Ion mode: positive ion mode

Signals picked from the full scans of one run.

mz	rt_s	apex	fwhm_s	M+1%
105.962	3	5.1e0	3	-
112.962	4	8.1e0	5	-
107.082	4	2.0e0	6	-
156.982	4	8.1e0	3	-
163.952	6	6.1e0	2	-
149.018	6	5.1e0	5	-
139.027	7	8.1e0	5	-
156.962	7	3.0e0	5	-
142.957	7	1.3e1	5	-
114.075	7	1.1e1	4	-
149.960	7	1.1e1	5	-
140.959	7	6.0e0	5	-
147.943	7	5.1e0	4	-
102.010	9	4.1e0	4	-
114.980	10	1.5e1	4	-
146.929	10	2.0e0	7	-
130.035	13	3.0e0	2	-
114.077	13	1.1e1	5	-
107.952	13	7.2e0	4	-
114.975	14	1.3e1	3	-
112.960	16	1.2e1	5	-
126.951	16	4.1e0	3	-
141.016	16	4.1e0	4	-
140.960	16	3.0e0	5	-
117.934	18	1.7e1	6	-
125.980	18	3.0e0	3	-
102.020	18	6.1e0	4	-
111.029	19	1.4e1	8	-
101.053	19	3.0e0	3	-
130.974	19	3.9e1	5	-
135.952	20	1.3e1	8	-
114.078	20	1.2e1	4	-
100.926	20	5.1e0	5	-
154.969	21	4.1e0	6	-
128.956	22	3.7e1	4	-
126.962	22	6.8e0	4	-
145.941	23	2.5e1	4	-
135.945	23	1.6e1	3	-
141.961	24	1.2e2	7	-
113.968	24	5.5e1	20	-
149.046	24	1.1e1	3	-
139.986	25	1.0e1	4	-
151.948	25	4.1e0	5	-
143.965	25	2.6e1	17	-
185.037	25	2.0e0	5	-
139.956	26	8.5e0	4	-
130.969	26	4.4e1	12	-
157.040	26	7.1e0	4	-
117.937	27	2.5e1	11	-
101.970	27	4.1e0	5	-
114.982	28	7.1e0	9	-
295.834	28	3.0e0	5	-
111.975	28	5.1e0	4	-
167.938	28	2.0e0	4	-
159.968	29	7.1e0	4	-
151.967	29	3.0e0	5	-
157.030	30	7.1e0	6	-
102.016	31	3.0e0	3	-
105.956	32	3.0e0	4	-
182.958	32	5.1e0	4	-
131.927	32	3.0e0	3	-
129.045	32	3.0e0	8	-
147.062	33	8.0e0	3	-
154.978	33	4.1e0	5	-
117.935	34	1.7e1	2	-
128.037	34	3.4e0	4	-
158.965	34	6.2e1	7	-
101.050	34	1.1e1	4	-
140.995	36	3.2e0	4	-
110.979	36	3.0e0	4	-
107.956	36	1.2e1	4	-
143.962	37	1.5e1	5	-
163.095	37	1.2e1	3	-
208.958	37	4.1e0	5	-
135.956	38	9.1e0	5	-
145.965	38	7.1e0	3	-
158.970	39	6.5e1	12	-
105.979	40	3.0e0	3	-
146.170	41	1.0e2	4	-
296.952	42	9.1e1	4	-
839.883	42	2.6e1	3	-
151.952	42	1.7e1	4	-
525.909	43	1.2e2	4	-
269.959	43	1.1e2	4	-
298.949	43	5.5e1	5	-
133.004	43	5.2e1	4	-
696.879	43	2.4e1	3	-
411.931	43	1.0e2	4	-
755.864	43	9.1e1	3	-
386.921	43	8.9e1	4	-
141.967	43	8.8e1	4	-
555.865	43	8.1e1	3	-
105.006	43	4.1e1	5	-
265.941	43	3.2e1	3	-
611.893	44	1.0e2	4	-
100.026	44	7.9e1	4	-
215.923	44	6.3e1	5	-
123.042	44	5.4e1	5	-
110.266	44	4.3e1	3	-
149.961	44	3.3e1	4	-
